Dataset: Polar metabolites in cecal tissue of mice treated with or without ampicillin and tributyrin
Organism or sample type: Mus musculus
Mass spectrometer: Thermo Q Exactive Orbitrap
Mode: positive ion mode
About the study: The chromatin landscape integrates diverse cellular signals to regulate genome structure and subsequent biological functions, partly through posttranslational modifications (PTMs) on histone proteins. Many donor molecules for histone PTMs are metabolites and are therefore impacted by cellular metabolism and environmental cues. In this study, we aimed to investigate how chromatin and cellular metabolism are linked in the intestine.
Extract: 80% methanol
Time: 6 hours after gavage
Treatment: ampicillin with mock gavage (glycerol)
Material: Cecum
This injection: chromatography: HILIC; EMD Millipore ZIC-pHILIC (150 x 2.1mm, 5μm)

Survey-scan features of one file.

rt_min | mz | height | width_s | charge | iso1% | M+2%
13.14 | 622.249 | 8.4e4 | 21 | - | - | -
13.14 | 618.268 | 8.4e4 | 13 | 1 | 25 | -
13.14 | 782.387 | 5.5e4 | 9 | 1 | 31 | -
13.16 | 202.180 | 4.1e5 | 15 | - | - | -
13.17 | 525.155 | 1.0e5 | 21 | - | - | -
13.17 | 804.369 | 7.9e4 | 9 | 1 | 27 | -
13.17 | 689.273 | 7.5e4 | 13 | 1 | 27 | 10
13.17 | 449.117 | 4.9e4 | 19 | 1 | 16 | -
13.20 | 249.156 | 3.1e5 | 17 | - | - | -
13.20 | 525.285 | 4.0e5 | 11 | 1 | 20 | 3
13.20 | 678.337 | 8.5e4 | 11 | 1 | 25 | -
13.20 | 809.406 | 6.1e4 | 11 | 1 | 31 | -
13.20 | 825.379 | 5.5e4 | 11 | 1 | 29 | -
13.20 | 694.310 | 4.7e4 | 11 | - | - | -
13.20 | 656.355 | 4.4e4 | 10 | 1 | 28 | -
13.20 | 754.373 | 4.3e4 | 10 | 1 | 33 | -
13.23 | 285.128 | 4.1e5 | 11 | - | - | -
13.23 | 264.143 | 3.3e5 | 15 | - | - | -
13.23 | 547.268 | 6.0e4 | 11 | - | - | -
13.27 | 588.110 | 2.7e5 | 15 | 1 | 21 | 5
13.27 | 496.216 | 5.2e4 | 13 | 1 | 16 | -
13.29 | 102.128 | 5.2e5 | 42 | - | - | -
13.32 | 343.164 | 5.2e5 | 19 | - | - | -
13.36 | 83.060 | 3.7e5 | 13 | - | - | -
13.39 | 268.051 | 4.5e5 | 10 | - | - | -
13.39 | 190.118 | 1.8e5 | 8 | - | - | -
13.39 | 64.016 | 1.2e5 | 17 | - | - | -
13.42 | 252.077 | 2.8e5 | 10 | - | - | -
13.42 | 191.102 | 2.1e5 | 10 | - | - | -
13.42 | 209.068 | 1.1e5 | 10 | - | - | -
13.43 | 450.213 | 5.4e4 | 13 | 1 | 17 | -
13.45 | 131.081 | 5.4e5 | 13 | - | - | -
13.45 | 381.079 | 3.1e5 | 12 | - | - | -
13.45 | 164.029 | 3.0e5 | 13 | - | - | -
13.45 | 198.087 | 2.1e5 | 12 | - | - | -
13.45 | 337.110 | 1.5e5 | 10 | - | - | -
13.45 | 58.065 | 1.2e5 | 8 | - | - | -
13.45 | 121.062 | 1.2e5 | 15 | - | - | -
13.45 | 247.129 | 1.0e5 | 10 | - | - | -
13.45 | 328.106 | 8.4e4 | 8 | - | - | -
13.46 | 538.175 | 1.2e5 | 19 | 1 | 22 | 7
13.46 | 576.194 | 1.1e5 | 12 | 1 | 27 | 5
13.46 | 554.149 | 5.7e4 | 19 | 1 | 25 | 10
13.46 | 452.117 | 5.6e4 | 15 | 1 | 21 | -
13.48 | 365.105 | 4.1e5 | 13 | - | - | -
13.48 | 78.067 | 3.1e5 | 15 | - | - | -
13.48 | 91.052 | 2.5e5 | 15 | - | - | -
13.48 | 148.097 | 2.0e5 | 306 | - | - | -
13.48 | 202.082 | 1.7e5 | 12 | - | - | -
13.48 | 177.102 | 1.5e5 | 12 | - | - | -
13.48 | 146.980 | 1.4e5 | 15 | - | - | -
13.48 | 171.149 | 1.0e5 | 31 | - | - | -
13.48 | 170.092 | 7.4e4 | 27 | - | - | -
13.48 | 90.027 | 6.8e4 | 10 | - | - | -
13.48 | 213.094 | 6.3e4 | 15 | - | - | -
13.48 | 405.208 | 4.7e4 | 8 | - | - | -
13.49 | 593.267 | 6.0e4 | 15 | 1 | 28 | 8
13.52 | 229.118 | 4.6e5 | 23 | - | - | -
13.52 | 56.050 | 3.9e5 | 21 | - | - | -
13.52 | 107.065 | 3.7e5 | 15 | - | - | -
13.52 | 144.982 | 3.6e5 | 17 | - | - | -
13.52 | 160.076 | 2.2e5 | 17 | - | - | -
13.52 | 170.081 | 1.1e5 | 33 | - | - | -
13.52 | 114.055 | 9.7e4 | 40 | - | - | -
13.52 | 96.044 | 8.4e4 | 108 | - | - | -
13.52 | 328.186 | 8.1e4 | 14 | - | - | -
13.52 | 122.023 | 7.6e4 | 15 | - | - | -
13.52 | 81.017 | 5.4e4 | 35 | - | - | -
13.52 | 277.095 | 5.3e4 | 14 | - | - | -
13.52 | 89.060 | 4.6e4 | 35 | - | - | -
13.52 | 590.209 | 2.1e5 | 15 | 1 | 23 | 5
13.55 | 395.095 | 4.8e5 | 15 | 1 | 24 | -
13.55 | 122.081 | 3.6e5 | 15 | - | - | -
13.55 | 83.060 | 3.5e5 | 46 | - | - | -
13.55 | 114.091 | 3.2e5 | 21 | - | - | -
13.55 | 244.191 | 1.2e5 | 111 | - | - | -
13.55 | 174.087 | 1.0e5 | 35 | - | - | -
13.55 | 100.039 | 9.9e4 | 38 | - | - | -
13.55 | 224.113 | 9.3e4 | 35 | - | - | -
13.55 | 187.133 | 9.0e4 | 10 | - | - | -
13.55 | 143.081 | 9.0e4 | 33 | - | - | -
13.55 | 277.199 | 8.7e4 | 37 | - | - | -
13.55 | 278.211 | 7.2e4 | 35 | - | - | -
13.55 | 87.055 | 6.6e4 | 35 | - | - | -
13.55 | 270.119 | 5.3e4 | 8 | - | - | -
13.55 | 192.062 | 4.8e4 | 10 | - | - | -
13.55 | 278.222 | 4.5e4 | 10 | - | - | -
13.55 | 446.187 | 1.8e5 | 12 | 1 | 18 | -
13.55 | 476.198 | 1.3e5 | 14 | 1 | 17 | 4
13.58 | 132.102 | 3.2e5 | 183 | - | - | -
13.58 | 176.092 | 3.0e5 | 14 | - | - | -
13.58 | 167.013 | 2.2e5 | 37 | - | - | -
13.58 | 188.092 | 1.3e5 | 10 | - | - | -
13.58 | 72.081 | 1.2e5 | 48 | - | - | -
13.58 | 236.113 | 9.3e4 | 23 | - | - | -
13.58 | 103.086 | 8.8e4 | 21 | - | - | -
13.58 | 357.139 | 7.0e4 | 15 | - | - | -
13.58 | 60.056 | 6.8e4 | 33 | - | - | -
13.58 | 124.058 | 6.8e4 | 17 | - | - | -
13.58 | 150.058 | 6.6e4 | 27 | - | - | -
13.58 | 141.037 | 6.3e4 | 15 | - | - | -
13.58 | 129.138 | 5.8e4 | 21 | - | - | -
13.58 | 291.021 | 5.8e4 | 10 | - | - | -
13.59 | 735.253 | 1.7e5 | 12 | 1 | 28 | 8
13.61 | 160.108 | 2.0e5 | 15 | - | - | -
13.61 | 285.013 | 9.2e4 | 15 | - | - | -
13.61 | 127.050 | 4.6e4 | 25 | - | - | -
13.61 | 157.170 | 4.6e4 | 14 | - | - | -
13.64 | 180.086 | 5.6e5 | 17 | - | - | -
13.64 | 178.059 | 4.8e5 | 21 | 1 | 8 | -
13.64 | 106.086 | 2.7e5 | 42 | - | - | -
13.64 | 194.033 | 2.5e5 | 21 | - | - | -
13.64 | 269.039 | 2.1e5 | 15 | - | - | -
13.64 | 95.060 | 2.1e5 | 40 | - | - | -
13.64 | 195.086 | 1.6e5 | 15 | - | - | -
13.64 | 126.055 | 9.3e4 | 35 | - | - | -
13.64 | 147.089 | 8.8e4 | 15 | - | - | -
13.64 | 302.087 | 8.7e4 | 15 | - | - | -
13.64 | 265.111 | 6.7e4 | 29 | - | - | -
13.64 | 218.102 | 6.4e4 | 23 | - | - | -
13.64 | 115.123 | 6.1e4 | 38 | - | - | -
13.64 | 173.021 | 5.9e4 | 8 | - | - | -
13.64 | 158.084 | 5.8e4 | 23 | - | - | -
13.64 | 145.097 | 5.6e4 | 21 | - | - | -
13.64 | 99.044 | 5.5e4 | 15 | - | - | -
13.64 | 203.044 | 5.2e4 | 17 | - | - | -
13.64 | 98.071 | 5.1e4 | 35 | - | - | -
13.64 | 152.071 | 5.1e4 | 21 | - | - | -
13.64 | 279.119 | 4.9e4 | 10 | - | - | -
13.64 | 139.119 | 4.9e4 | 10 | - | - | -
13.65 | 534.191 | 4.4e4 | 15 | 1 | 24 | -
13.68 | 112.087 | 3.2e5 | 44 | - | - | -
13.68 | 199.082 | 1.4e5 | 14 | - | - | -
13.68 | 164.091 | 1.3e5 | 27 | - | - | -
13.68 | 172.097 | 8.9e4 | 19 | - | - | -
13.68 | 344.091 | 6.6e4 | 15 | - | - | -
13.68 | 146.165 | 6.1e4 | 17 | - | - | -
13.68 | 109.028 | 5.7e4 | 12 | - | - | -
13.68 | 160.097 | 5.2e4 | 17 | - | - | -
13.68 | 361.068 | 4.7e4 | 14 | - | - | -
13.68 | 204.098 | 4.5e4 | 14 | - | - | -
13.71 | 164.085 | 3.0e5 | 27 | - | - | -
13.71 | 162.076 | 2.6e5 | 17 | - | - | -
13.71 | 361.171 | 1.1e5 | 12 | - | - | -
13.71 | 323.127 | 1.1e5 | 14 | - | - | -
13.71 | 194.102 | 1.1e5 | 17 | - | - | -
13.71 | 286.151 | 1.0e5 | 17 | - | - | -
13.71 | 192.086 | 9.9e4 | 27 | - | - | -
13.71 | 187.070 | 9.6e4 | 17 | - | - | -
13.71 | 103.050 | 6.9e4 | 23 | - | - | -
13.71 | 91.095 | 4.4e4 | 23 | - | - | -
13.74 | 118.079 | 3.5e5 | 27 | - | - | -
13.74 | 304.150 | 2.8e5 | 17 | 1 | 14 | -
13.74 | 185.056 | 2.0e5 | 12 | - | - | -
13.74 | 112.023 | 1.5e5 | 17 | - | - | -
13.74 | 82.052 | 1.2e5 | 25 | - | - | -
13.74 | 235.092 | 7.9e4 | 12 | - | - | -
13.74 | 304.161 | 7.6e4 | 17 | - | - | -
13.74 | 200.041 | 6.7e4 | 10 | - | - | -
13.74 | 142.086 | 6.7e4 | 31 | - | - | -
13.74 | 125.986 | 6.2e4 | 21 | - | - | -
13.74 | 232.081 | 5.9e4 | 17 | - | - | -
13.77 | 282.118 | 2.9e5 | 23 | 1 | 18 | -
13.77 | 92.016 | 2.4e5 | 15 | - | - | -
13.77 | 259.092 | 1.8e5 | 15 | 1 | 19 | -
13.77 | 111.055 | 1.6e5 | 37 | - | - | -
13.77 | 58.065 | 1.2e5 | 12 | - | - | -
13.77 | 264.108 | 8.9e4 | 17 | - | - | -
13.77 | 81.044 | 6.7e4 | 29 | - | - | -
13.77 | 366.063 | 5.7e4 | 14 | - | - | -
13.77 | 80.948 | 5.5e4 | 15 | - | - | -
13.77 | 261.108 | 4.7e4 | 17 | - | - | -
13.80 | 365.105 | 4.6e5 | 12 | 1 | 13 | -
13.80 | 89.071 | 1.8e5 | 27 | - | - | -
13.80 | 348.129 | 8.6e4 | 17 | - | - | -
13.80 | 204.123 | 7.0e4 | 13 | - | - | -
13.80 | 96.922 | 6.1e4 | 15 | - | - | -
13.80 | 89.115 | 5.1e4 | 17 | - | - | -
13.80 | 112.896 | 5.0e4 | 14 | - | - | -
13.80 | 110.060 | 5.0e4 | 35 | - | - | -
13.80 | 230.175 | 4.8e4 | 17 | - | - | -
13.80 | 214.180 | 4.7e4 | 19 | - | - | -
13.80 | 192.050 | 4.5e4 | 12 | - | - | -
13.80 | 119.016 | 4.3e4 | 19 | - | - | -
13.84 | 157.074 | 4.5e5 | 29 | - | - | -
13.84 | 102.128 | 4.4e5 | 31 | - | - | -
13.84 | 360.150 | 2.0e5 | 13 | - | - | -
13.84 | 158.154 | 1.0e5 | 33 | - | - | -
13.84 | 117.102 | 9.6e4 | 42 | - | - | -
13.84 | 184.073 | 9.3e4 | 25 | - | - | -
13.84 | 111.030 | 8.9e4 | 17 | - | - | -
13.84 | 256.165 | 8.0e4 | 27 | - | - | -
13.84 | 166.086 | 7.4e4 | 35 | - | - | -
13.84 | 217.129 | 7.2e4 | 15 | - | - | -
13.84 | 145.049 | 4.7e4 | 10 | - | - | -
13.84 | 137.071 | 4.5e4 | 25 | - | - | -
13.84 | 163.060 | 4.4e4 | 15 | - | - | -
13.87 | 204.087 | 4.1e5 | 17 | - | - | -
13.87 | 266.160 | 2.8e5 | 29 | - | - | -
13.87 | 238.092 | 2.3e5 | 13 | - | - | -
13.87 | 158.081 | 2.1e5 | 31 | - | - | -
13.87 | 132.066 | 1.4e5 | 12 | - | - | -
13.87 | 328.114 | 1.4e5 | 13 | - | - | -
13.87 | 117.066 | 1.3e5 | 17 | - | - | -
13.87 | 240.142 | 1.2e5 | 35 | - | - | -
13.87 | 206.102 | 9.8e4 | 19 | - | - | -
13.87 | 138.066 | 9.6e4 | 42 | - | - | -
13.87 | 244.118 | 8.6e4 | 27 | - | - | -
13.87 | 338.341 | 8.2e4 | 31 | - | - | -
13.87 | 169.986 | 8.1e4 | 8 | - | - | -
13.87 | 185.960 | 8.0e4 | 8 | - | - | -
13.87 | 200.066 | 7.5e4 | 21 | - | - | -
13.87 | 220.081 | 7.5e4 | 13 | - | - | -
13.87 | 83.085 | 6.9e4 | 31 | - | - | -
13.87 | 117.054 | 6.2e4 | 21 | - | - | -
13.87 | 103.061 | 5.1e4 | 8 | - | - | -
13.87 | 200.164 | 5.0e4 | 12 | - | - | -
13.87 | 189.087 | 5.0e4 | 15 | - | - | -
13.87 | 148.060 | 4.4e4 | 19 | - | - | -
13.87 | 382.082 | 4.4e4 | 8 | - | - | -
13.90 | 144.048 | 4.1e5 | 63 | - | - | -
13.90 | 386.165 | 3.7e5 | 13 | 1 | 14 | -
13.90 | 119.089 | 2.4e5 | 269 | - | - | -
13.90 | 264.119 | 1.5e5 | 12 | - | - | -
13.90 | 241.154 | 1.4e5 | 113 | - | - | -
13.90 | 163.978 | 1.3e5 | 10 | - | - | -
13.90 | 113.034 | 1.0e5 | 46 | - | - | -
13.90 | 80.049 | 9.9e4 | 36 | - | - | -
13.90 | 296.116 | 9.2e4 | 25 | - | - | -
13.90 | 144.065 | 8.9e4 | 17 | - | - | -
13.90 | 228.098 | 7.6e4 | 23 | - | - | -
13.90 | 81.033 | 7.2e4 | 35 | - | - | -
13.90 | 308.091 | 6.9e4 | 23 | - | - | -
13.90 | 137.046 | 6.5e4 | 25 | - | - | -
13.90 | 229.129 | 6.0e4 | 8 | - | - | -
13.90 | 374.203 | 5.9e4 | 8 | - | - | -
13.90 | 432.170 | 5.5e4 | 8 | - | - | -
13.90 | 279.134 | 5.4e4 | 31 | - | - | -
13.90 | 246.079 | 4.8e4 | 12 | - | - | -
13.90 | 175.108 | 4.8e4 | 8 | - | - | -
13.90 | 76.076 | 4.7e4 | 23 | - | - | -
13.90 | 202.107 | 4.5e4 | 13 | - | - | -
13.90 | 198.149 | 4.3e4 | 15 | - | - | -
13.91 | 795.059 | 8.2e4 | 8 | 1 | 21 | 36
13.91 | 556.261 | 5.1e4 | 15 | 1 | 28 | -
13.93 | 276.119 | 1.7e5 | 15 | - | - | -
13.93 | 188.128 | 1.6e5 | 327 | - | - | -
13.93 | 315.158 | 1.5e5 | 12 | - | - | -
13.93 | 105.067 | 1.2e5 | 8 | - | - | -
13.93 | 72.044 | 1.1e5 | 15 | - | - | -
13.93 | 58.065 | 1.0e5 | 12 | - | - | -
13.93 | 265.092 | 9.9e4 | 10 | - | - | -
13.93 | 214.099 | 9.9e4 | 37 | - | - | -
13.93 | 127.086 | 9.5e4 | 15 | - | - | -
13.93 | 151.096 | 8.8e4 | 40 | - | - | -
13.93 | 139.050 | 8.7e4 | 29 | - | - | -
13.93 | 398.033 | 8.3e4 | 8 | - | - | -
13.93 | 258.145 | 7.7e4 | 13 | - | - | -
13.93 | 245.113 | 6.1e4 | 25 | - | - | -
13.93 | 269.107 | 4.9e4 | 8 | - | - | -
13.94 | 523.048 | 2.6e5 | 10 | - | - | -
13.94 | 811.032 | 5.8e4 | 8 | - | - | -
13.94 | 648.064 | 5.5e4 | 10 | 1 | 28 | -
13.97 | 206.152 | 5.5e5 | 25 | - | - | -
13.97 | 190.118 | 3.3e5 | 15 | - | - | -
13.97 | 69.033 | 2.8e5 | 17 | - | - | -
13.97 | 300.129 | 2.6e5 | 13 | - | - | -
13.97 | 374.165 | 1.8e5 | 15 | - | - | -
13.97 | 361.183 | 1.6e5 | 15 | - | - | -
13.97 | 161.092 | 1.3e5 | 13 | - | - | -
13.97 | 98.060 | 7.3e4 | 31 | - | - | -
13.97 | 101.107 | 6.4e4 | 75 | - | - | -
13.97 | 367.150 | 5.7e4 | 10 | - | - | -
13.97 | 115.086 | 5.7e4 | 10 | - | - | -
13.97 | 357.138 | 5.1e4 | 10 | - | - | -
13.97 | 528.241 | 1.3e5 | 15 | 2 | 51 | -
13.97 | 446.187 | 1.3e5 | 17 | 1 | 19 | -
13.97 | 478.139 | 6.1e4 | 19 | 1 | 20 | -
14.00 | 128.070 | 2.3e5 | 35 | - | - | -
14.00 | 105.068 | 9.7e4 | 11 | - | - | -
14.00 | 173.092 | 5.5e4 | 25 | - | - | -
14.00 | 85.028 | 4.9e4 | 15 | - | - | -
14.00 | 482.154 | 6.0e4 | 17 | 1 | 22 | -
14.03 | 108.011 | 4.6e5 | 8 | - | - | -
14.03 | 206.653 | 1.8e5 | 19 | - | - | -
14.03 | 697.101 | 7.5e4 | 19 | - | - | -
14.03 | 769.120 | 4.5e4 | 21 | 1 | 41 | -
14.06 | 310.113 | 2.0e5 | 17 | - | - | -
14.06 | 274.092 | 1.4e5 | 11 | - | - | -
14.06 | 58.065 | 1.4e5 | 15 | - | - | -
14.06 | 168.052 | 1.3e5 | 17 | - | - | -
14.06 | 101.060 | 1.2e5 | 15 | - | - | -
14.06 | 59.037 | 7.8e4 | 19 | - | - | -
14.06 | 195.122 | 7.3e4 | 40 | - | - | -
14.07 | 751.095 | 4.5e5 | 23 | 1 | 28 | 28
14.09 | 127.019 | 3.1e5 | 17 | - | - | -
14.09 | 147.134 | 1.2e5 | 13 | - | - | -
14.09 | 80.964 | 1.2e5 | 13 | - | - | -
14.09 | 125.976 | 7.6e4 | 17 | - | - | -
14.09 | 126.067 | 6.3e4 | 10 | - | - | -
14.10 | 627.082 | 1.3e5 | 25 | - | - | -
14.10 | 768.121 | 8.2e4 | 21 | - | - | -
14.10 | 759.608 | 6.2e4 | 19 | 2 | 47 | -
14.12 | 131.047 | 1.8e5 | 13 | - | - | -
14.12 | 169.044 | 1.4e5 | 19 | - | - | -
14.13 | 574.094 | 3.2e5 | 15 | 1 | 19 | -
14.13 | 628.076 | 1.5e5 | 25 | - | - | -
14.13 | 814.601 | 6.1e4 | 19 | 1 | 39 | -
14.13 | 689.586 | 5.5e4 | 21 | 1 | 30 | 13
14.13 | 518.093 | 4.7e4 | 25 | 1 | 13 | 21
14.16 | 376.051 | 3.5e5 | 17 | - | - | -
14.16 | 522.120 | 1.2e5 | 21 | 1 | 15 | 12
14.16 | 813.602 | 7.6e4 | 21 | 2 | 55 | -
14.16 | 647.135 | 7.1e4 | 19 | 1 | 19 | 19
14.19 | 56.050 | 2.9e5 | 15 | - | - | -
14.19 | 132.054 | 2.7e5 | 19 | - | - | -
14.19 | 203.114 | 1.9e5 | 17 | - | - | -
14.19 | 358.164 | 1.4e5 | 19 | - | - | -
14.19 | 60.081 | 1.1e5 | 56 | - | - | -
14.19 | 147.019 | 9.0e4 | 11 | - | - | -
14.19 | 85.028 | 5.4e4 | 11 | - | - | -
14.19 | 688.588 | 9.0e4 | 19 | - | - | -
14.19 | 772.149 | 5.6e4 | 21 | - | - | -
14.22 | 342.166 | 2.1e5 | 32 | - | - | -
14.22 | 238.135 | 1.0e5 | 11 | - | - | -
14.22 | 342.129 | 8.5e4 | 10 | - | - | -
14.22 | 705.342 | 6.1e4 | 19 | - | - | -
14.25 | 187.144 | 2.2e5 | 17 | - | - | -
14.25 | 168.044 | 1.1e5 | 23 | - | - | -
14.25 | 158.081 | 1.1e5 | 38 | - | - | -
14.25 | 279.134 | 6.9e4 | 17 | - | - | -
14.25 | 187.075 | 5.4e4 | 15 | - | - | -
14.25 | 91.058 | 5.1e4 | 19 | - | - | -
14.25 | 128.107 | 4.6e4 | 52 | - | - | -
14.26 | 699.577 | 4.4e4 | 25 | - | - | -
14.28 | 72.081 | 1.2e5 | 15 | - | - | -
14.28 | 166.086 | 9.8e4 | 52 | - | - | -
14.28 | 247.140 | 7.5e4 | 13 | - | - | -
14.29 | 704.841 | 7.8e4 | 21 | - | - | -
14.31 | 145.108 | 1.5e5 | 19 | - | - | -
14.31 | 103.061 | 1.2e5 | 36 | - | - | -
14.31 | 273.148 | 1.1e5 | 25 | - | - | -
14.31 | 189.087 | 6.6e4 | 11 | - | - | -
14.31 | 81.017 | 6.3e4 | 17 | - | - | -
14.31 | 137.046 | 6.1e4 | 61 | - | - | -
14.31 | 122.071 | 5.3e4 | 29 | - | - | -
14.31 | 351.176 | 5.1e4 | 10 | - | - | -
14.31 | 81.033 | 4.5e4 | 50 | - | - | -
14.32 | 539.022 | 1.3e5 | 12 | 1 | 14 | 26
14.32 | 789.049 | 8.0e4 | 11 | 1 | 22 | 32
14.32 | 648.064 | 7.4e4 | 10 | 1 | 27 | 19
14.35 | 309.129 | 2.4e5 | 13 | - | - | -
14.35 | 304.150 | 1.2e5 | 10 | - | - | -
14.35 | 119.058 | 9.0e4 | 13 | - | - | -
14.35 | 201.054 | 8.2e4 | 12 | - | - | -
14.35 | 168.077 | 8.1e4 | 48 | - | - | -
14.35 | 300.192 | 6.6e4 | 21 | - | - | -
14.35 | 161.128 | 5.7e4 | 15 | - | - | -
14.35 | 98.071 | 5.3e4 | 60 | - | - | -
14.35 | 126.077 | 5.2e4 | 25 | - | - | -
14.35 | 102.066 | 4.5e4 | 12 | - | - | -
14.35 | 72.044 | 4.5e4 | 21 | - | - | -
14.35 | 523.049 | 3.2e5 | 12 | 1 | 12 | 17
14.35 | 795.059 | 8.4e4 | 8 | 1 | 18 | 31
14.35 | 811.032 | 5.2e4 | 8 | 1 | 24 | 40
14.38 | 148.004 | 4.2e5 | 15 | - | - | -
14.38 | 104.107 | 3.1e5 | 33 | - | - | -
14.38 | 255.097 | 1.9e5 | 29 | - | - | -
14.38 | 103.086 | 1.9e5 | 38 | - | - | -
14.38 | 163.978 | 1.5e5 | 12 | - | - | -
14.38 | 409.182 | 1.5e5 | 12 | - | - | -
14.38 | 169.058 | 1.4e5 | 12 | - | - | -
14.38 | 398.033 | 1.0e5 | 10 | - | - | -
14.38 | 101.034 | 9.8e4 | 17 | - | - | -
14.38 | 133.080 | 7.5e4 | 29 | - | - | -
14.38 | 329.149 | 7.4e4 | 10 | - | - | -
14.38 | 338.341 | 7.3e4 | 63 | - | - | -
14.38 | 216.087 | 6.9e4 | 17 | - | - | -
14.38 | 185.032 | 6.8e4 | 12 | - | - | -
14.38 | 168.096 | 6.3e4 | 54 | - | - | -
14.38 | 232.093 | 6.3e4 | 10 | - | - | -
14.38 | 276.119 | 5.4e4 | 15 | - | - | -
14.38 | 246.079 | 5.1e4 | 23 | - | - | -
14.38 | 264.071 | 5.0e4 | 10 | - | - | -
14.38 | 97.076 | 5.0e4 | 54 | - | - | -
14.38 | 202.144 | 4.8e4 | 12 | - | - | -
14.38 | 112.076 | 4.5e4 | 35 | - | - | -
14.38 | 204.123 | 4.4e4 | 8 | - | - | -
14.41 | 175.108 | 9.6e4 | 21 | - | - | -
14.41 | 185.960 | 8.9e4 | 14 | - | - | -
14.41 | 286.053 | 7.5e4 | 14 | - | - | -
14.41 | 341.157 | 6.8e4 | 14 | - | - | -
14.41 | 222.097 | 4.9e4 | 17 | - | - | -
14.41 | 89.115 | 4.4e4 | 38 | - | - | -
14.44 | 117.066 | 1.4e5 | 21 | - | - | -
14.44 | 272.172 | 1.0e5 | 23 | - | - | -
14.44 | 247.129 | 7.8e4 | 21 | - | - | -
14.44 | 231.098 | 7.0e4 | 27 | - | - | -
14.48 | 162.076 | 2.8e5 | 35 | - | - | -
14.48 | 116.034 | 2.4e5 | 16 | - | - | -
